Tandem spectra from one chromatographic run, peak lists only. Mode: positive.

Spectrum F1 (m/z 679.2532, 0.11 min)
strong (>30%): 365.1364 337.1055
medium (5-30%): 366.1393 338.1085

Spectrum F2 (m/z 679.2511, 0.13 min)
strong (>30%): 365.1360 337.1060
medium (5-30%): 366.1394 338.1088

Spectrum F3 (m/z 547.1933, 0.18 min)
strong (>30%): 337.1048
medium (5-30%): 338.1085 233.0794

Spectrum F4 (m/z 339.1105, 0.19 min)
strong (>30%): 337.1035 105.0341
medium (5-30%): 163.0749 149.0119 169.0213 151.0111 131.0013 339.1059 167.0239 263.0061 191.0211

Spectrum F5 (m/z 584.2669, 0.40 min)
strong (>30%): 339.1564 338.1716 368.1821
medium (5-30%): 387.1768 196.1332 369.1686 405.1878 164.1075 340.1594 261.1451 230.1380 386.1918 225.0882 350.1714 549.2335 567.2416 321.1438 201.0870 194.1182 260.1612 147.0752 351.1537

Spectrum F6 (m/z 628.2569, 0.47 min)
strong (>30%): 382.1611 221.1287 249.1239 412.1739
medium (5-30%): 251.1398 383.1655 171.1131 261.1234 394.1630 279.1349 143.1176 222.1320 325.1402 269.1498 233.1285 304.1524 430.1851 448.1976
weak (<5%): 250.1284 287.1601 140.0706

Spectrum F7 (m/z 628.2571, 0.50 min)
strong (>30%): 382.1615 221.1292 249.1243
medium (5-30%): 251.1390 412.1716 383.1640 279.1336 143.1183 171.1128 394.1615 261.1245 233.1288 222.1321 325.1394 269.1505 413.1764 304.1512 138.0554 250.1267 252.1413 203.1390 448.1934

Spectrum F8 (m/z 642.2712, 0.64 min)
strong (>30%): 396.1775 408.1758 426.1875
medium (5-30%): 397.1794 462.2094 307.1283 283.0929 279.1338 444.1967 149.0594 427.1917 196.1339 319.1300 194.1192 230.1380 624.2642 409.1821 164.1075 337.1383 229.1175 606.2458 86.0965

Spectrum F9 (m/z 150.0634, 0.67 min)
strong (>30%): 105.0351
medium (5-30%): 95.0486 77.0382 106.0376

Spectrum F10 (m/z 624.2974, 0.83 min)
strong (>30%): 622.0287
medium (5-30%): 540.0057 378.2019

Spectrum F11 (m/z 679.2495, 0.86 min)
strong (>30%): 365.1358 337.1039
medium (5-30%): 366.1396 338.1084 437.2390 467.2463
weak (<5%): 367.1398

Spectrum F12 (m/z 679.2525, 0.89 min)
strong (>30%): 365.1357 337.1039
medium (5-30%): 366.1355 338.1090 467.2504 437.2405
weak (<5%): 277.1855

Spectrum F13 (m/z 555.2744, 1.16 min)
strong (>30%): 309.1808 307.1651
medium (5-30%): 310.1836 339.1913 375.2126 357.2017 230.1399 517.2365 150.0919 182.1177 231.1702 392.1878 355.1873 373.1974 164.1058 210.1122 213.1381 216.1231 337.1758 229.1545 535.2523 340.1939

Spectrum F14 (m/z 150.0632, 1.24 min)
strong (>30%): 105.0342
medium (5-30%): 95.0485 77.0384 106.0382

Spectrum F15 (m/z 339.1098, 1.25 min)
strong (>30%): 337.1045
medium (5-30%): 105.0332 163.0761 183.1005 149.0113 247.0505 191.0186 169.0206 339.1125 173.0119 181.0828
weak (<5%): 285.0698 167.0240

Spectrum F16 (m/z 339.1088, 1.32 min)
strong (>30%): 337.1043 105.0326
medium (5-30%): 163.0734 131.0022 151.0079 149.0110 167.0234 339.1068
weak (<5%): 247.0509 169.0192 217.0725

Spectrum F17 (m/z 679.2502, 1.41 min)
strong (>30%): 365.1354 337.1045
medium (5-30%): 366.1389 338.1090 438.2229

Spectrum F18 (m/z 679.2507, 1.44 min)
strong (>30%): 365.1347 337.1040
medium (5-30%): 366.1385 338.1075 438.2223
weak (<5%): 277.1912

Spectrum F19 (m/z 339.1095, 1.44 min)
strong (>30%): 337.1041
medium (5-30%): 105.0332 163.0751 169.0177 151.0084 139.0380 167.0241 191.0219

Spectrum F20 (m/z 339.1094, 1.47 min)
strong (>30%): 337.1048
medium (5-30%): 105.0324 163.0746 131.0015 247.0477 149.0134 339.1052
weak (<5%): 167.0203

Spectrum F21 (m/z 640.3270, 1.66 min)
strong (>30%): 394.2338 277.1900 424.2433 305.1852
medium (5-30%): 395.2372 406.2353 196.1332 230.1395 307.1990 335.1948 278.1940 392.1909 164.1065 425.2450 281.1512 460.2671 279.2047 194.1176 212.1283 325.2107 227.1730 199.1812

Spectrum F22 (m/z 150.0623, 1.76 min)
strong (>30%): 105.0342
medium (5-30%): 95.0481 77.0384 106.0383

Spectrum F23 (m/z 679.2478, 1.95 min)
strong (>30%): 365.1358 337.1033
medium (5-30%): 366.1386 338.1064

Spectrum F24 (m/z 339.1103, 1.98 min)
strong (>30%): 337.1042 105.0329
medium (5-30%): 163.0750 149.0115 247.0511 217.0409 149.0594 151.0080 199.0296 339.1068 235.0483
weak (<5%): 130.9995 179.0029 191.0239

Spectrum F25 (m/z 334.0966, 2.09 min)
strong (>30%): 149.0594
medium (5-30%): 105.0329 150.0633

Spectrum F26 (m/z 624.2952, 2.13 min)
strong (>30%): 622.0272
medium (5-30%): 540.0034
weak (<5%): 263.1385 235.1429 477.9878 378.2015

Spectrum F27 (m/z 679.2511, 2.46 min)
strong (>30%): 365.1360 337.1038
medium (5-30%): 366.1389 338.1085

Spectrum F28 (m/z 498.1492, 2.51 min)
strong (>30%): 185.0803
medium (5-30%): 153.0539 186.0839 209.0792 170.0567 227.0907 154.0612 194.0580 197.0795
weak (<5%): 268.0719 167.0683 317.0822 97.0293

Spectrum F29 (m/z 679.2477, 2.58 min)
strong (>30%): 365.1355 337.1033
medium (5-30%): 366.1394 338.1083 367.1397

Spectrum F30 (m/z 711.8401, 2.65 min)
strong (>30%): 588.7946 302.1350 589.2951 603.7979 604.3006
medium (5-30%): 227.1021 621.8043 622.3110 199.1069 589.8008 182.1177 180.1012 436.1719 612.8076 279.1300 303.1367 129.1008 307.1275 337.1378 500.2345 397.1432 365.1364

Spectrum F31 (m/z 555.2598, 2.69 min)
strong (>30%): 555.2609 241.1399
medium (5-30%): 337.1031 391.0895 281.1357 393.2073 338.1092 213.1204
weak (<5%): 261.0631 277.1033 279.0769 233.0726 365.1293 219.0637 231.0804 377.1664 242.1484

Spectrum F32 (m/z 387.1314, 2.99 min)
strong (>30%): 231.0538 249.0638 213.0431
medium (5-30%): 250.0685 195.0324 232.0568
weak (<5%): 387.1306

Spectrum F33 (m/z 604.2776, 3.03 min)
strong (>30%): 357.1804
medium (5-30%): 358.1837 387.1909 405.2013 279.1700 120.0803 423.2119 230.1173 198.0910 369.1806 264.1228 210.1117 567.2542 406.2048
weak (<5%): 388.1934 359.1906 311.1754 228.1016

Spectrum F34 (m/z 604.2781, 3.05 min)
strong (>30%): 357.1806
medium (5-30%): 387.1903 405.2011 358.1838 279.1702 120.0803 230.1174 423.2116 369.1803 198.0914 264.1227 567.2538 210.1114 443.2317 388.1935 228.1019 406.2068 359.1892
weak (<5%): 207.0890

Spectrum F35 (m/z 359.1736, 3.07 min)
strong (>30%): 235.0848 217.0746 163.0745
medium (5-30%): 105.0335 199.0641 233.0708 86.0969 215.0591 236.0848
weak (<5%): 181.0520 201.1241 218.0754

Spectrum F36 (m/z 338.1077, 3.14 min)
strong (>30%): 338.1080 149.0143 105.0333 151.0070
medium (5-30%): 169.0156 144.1048 167.0219 144.0791 247.0478 233.0694 131.0030 134.0949 221.0689 197.0096 130.0674 263.0045

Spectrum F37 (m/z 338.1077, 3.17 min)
strong (>30%): 338.1104 110.0707 130.0654 144.0797 105.0338 183.0939
medium (5-30%): 215.0218 149.0129 170.0577 131.0006 169.0204 169.0791 118.0662 235.0863 99.0446 197.0149 179.0002 189.0894 151.0076 181.0442 232.0702 86.0963

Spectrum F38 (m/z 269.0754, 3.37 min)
strong (>30%): 267.1564
medium (5-30%): 249.1465 215.0215
weak (<5%): 105.0330

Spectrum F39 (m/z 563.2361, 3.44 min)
strong (>30%): 319.1064 247.0923 301.0960 337.1041
medium (5-30%): 263.0810 320.1096 245.0706 338.1070 267.1578 321.1248 302.1006 291.1183 248.0958
weak (<5%): 249.0789

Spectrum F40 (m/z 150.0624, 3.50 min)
strong (>30%): 105.0340 95.0481
medium (5-30%): 77.0385 106.0362

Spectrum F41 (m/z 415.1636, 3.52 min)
strong (>30%): 263.0795 245.0694 227.0591
medium (5-30%): 264.0829 246.0717 281.0902 415.1629 209.0485
weak (<5%): 189.0432

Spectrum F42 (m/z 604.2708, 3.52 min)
strong (>30%): 415.1637 263.0801
medium (5-30%): 245.0697 416.1670 227.0592 433.1737 264.0831

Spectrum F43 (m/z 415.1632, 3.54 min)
strong (>30%): 263.0796 245.0692
medium (5-30%): 227.0591 246.0727 415.1634 264.0850 281.0897 209.0481
weak (<5%): 189.0456

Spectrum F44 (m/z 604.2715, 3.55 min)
strong (>30%): 415.1637 263.0800
medium (5-30%): 245.0693 416.1671 264.0841 227.0583
weak (<5%): 417.1680 281.0900 433.1733

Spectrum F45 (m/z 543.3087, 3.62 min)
strong (>30%): 445.3419 543.3090 130.0856 446.3455
medium (5-30%): 463.3535 337.1048 382.3088 84.0805
weak (<5%): 447.3466

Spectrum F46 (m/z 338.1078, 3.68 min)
strong (>30%): 105.0330 215.0224 230.0697 285.0639 197.0117 267.0537
medium (5-30%): 179.0011 163.0271 286.0674 149.0599 106.0364 231.0728 207.0534 181.0372 216.0256 268.0572 160.9909 225.0649 145.0170 198.0157 150.0630 232.0670

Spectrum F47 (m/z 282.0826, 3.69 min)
strong (>30%): 215.0222 105.0338 197.0110 179.0013 149.0584
medium (5-30%): 163.0509 233.0331 95.0509 106.0368 152.0361 181.0497 267.0546 177.0636 77.0393 216.0245 150.9824 168.9945 219.1087 149.0218 105.0662 107.0485

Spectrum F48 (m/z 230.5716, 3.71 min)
strong (>30%): 105.0335 215.0223 197.0117 149.0596 179.0014
medium (5-30%): 160.9907 95.0484 106.0362 150.0620 77.0381 216.0262 163.0282
weak (<5%): 181.0373

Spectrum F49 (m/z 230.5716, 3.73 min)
strong (>30%): 105.0333 215.0226 197.0121 149.0592 179.0012
medium (5-30%): 160.9910 95.0482 106.0371 77.0379 163.0273 150.0624 216.0265
weak (<5%): 198.0146 145.0174

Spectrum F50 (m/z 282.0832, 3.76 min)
strong (>30%): 215.0219 105.0337 197.0111
medium (5-30%): 179.0012 149.0599 160.9906 265.1391 233.0383 267.0542 97.0641 216.0179 223.1296 95.0500 163.0297 205.1193 147.0745 238.0949 145.0159 177.1275 77.0383 149.0222 150.0639

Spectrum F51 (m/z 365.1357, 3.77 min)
strong (>30%): 365.1402 349.1965 105.0327 215.0220
medium (5-30%): 285.0659 197.0125 149.0601 179.0013 363.1749 247.0861 151.0367 251.1195 149.0991 353.1039 267.0512 195.0693 223.0918 243.0954 268.0571 163.0742 165.0880 181.0429

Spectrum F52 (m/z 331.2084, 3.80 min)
strong (>30%): 149.0592 331.2088
medium (5-30%): 105.0328 150.0630 255.1138 329.1918

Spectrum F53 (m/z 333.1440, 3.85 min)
strong (>30%): 149.0593 105.0333
medium (5-30%): 241.0965 150.0632 215.0227 197.0121 283.1072
weak (<5%): 179.0014

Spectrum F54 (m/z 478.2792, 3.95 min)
strong (>30%): 299.1380 300.1404
medium (5-30%): 331.2043 333.2198 349.2146 267.1559 223.1483 215.0212 285.0639 233.0797 215.1445 241.1584 209.1334 271.1468 307.2092 351.2303 199.1494 367.2251 267.0535 303.1974 369.2430 261.1624

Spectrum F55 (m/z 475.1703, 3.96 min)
strong (>30%): 299.1384
medium (5-30%): 300.1409 265.1410 267.1554 233.0795 271.1430 331.1987 249.1410 303.1980 367.2272
weak (<5%): 209.1325 215.0243 285.0667

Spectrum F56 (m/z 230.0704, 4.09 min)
strong (>30%): 105.0338 149.0602 215.0219
medium (5-30%): 197.0135 179.0012 95.0491 150.0611 160.9890 119.0035 106.0355 151.0628 105.0081 163.0292

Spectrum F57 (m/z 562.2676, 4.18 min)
strong (>30%): 337.1057 428.2806 335.2372
medium (5-30%): 353.2477 410.2651 429.2812 338.1036 158.0817 411.2742 317.2238 243.1746 336.2402 249.1120 229.1567 354.2495 349.1686 211.1453 249.1445 227.1391 318.2267 353.2009 358.2400

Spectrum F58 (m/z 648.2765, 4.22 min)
strong (>30%): 337.1041 648.2781
medium (5-30%): 394.1746 338.1077 303.1109 309.0872 149.0581
weak (<5%): 156.0768

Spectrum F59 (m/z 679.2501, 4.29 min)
strong (>30%): 365.1361 337.1047
medium (5-30%): 366.1392 338.1094
weak (<5%): 335.1802

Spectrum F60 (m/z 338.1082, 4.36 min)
strong (>30%): 336.1870 338.1088 335.1794 197.0116 167.0699 105.0354
medium (5-30%): 215.0202 285.0648 149.0112 167.0208 109.1026 267.0554 81.0689

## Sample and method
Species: Homo sapiens
Instrument: maXis
Preparation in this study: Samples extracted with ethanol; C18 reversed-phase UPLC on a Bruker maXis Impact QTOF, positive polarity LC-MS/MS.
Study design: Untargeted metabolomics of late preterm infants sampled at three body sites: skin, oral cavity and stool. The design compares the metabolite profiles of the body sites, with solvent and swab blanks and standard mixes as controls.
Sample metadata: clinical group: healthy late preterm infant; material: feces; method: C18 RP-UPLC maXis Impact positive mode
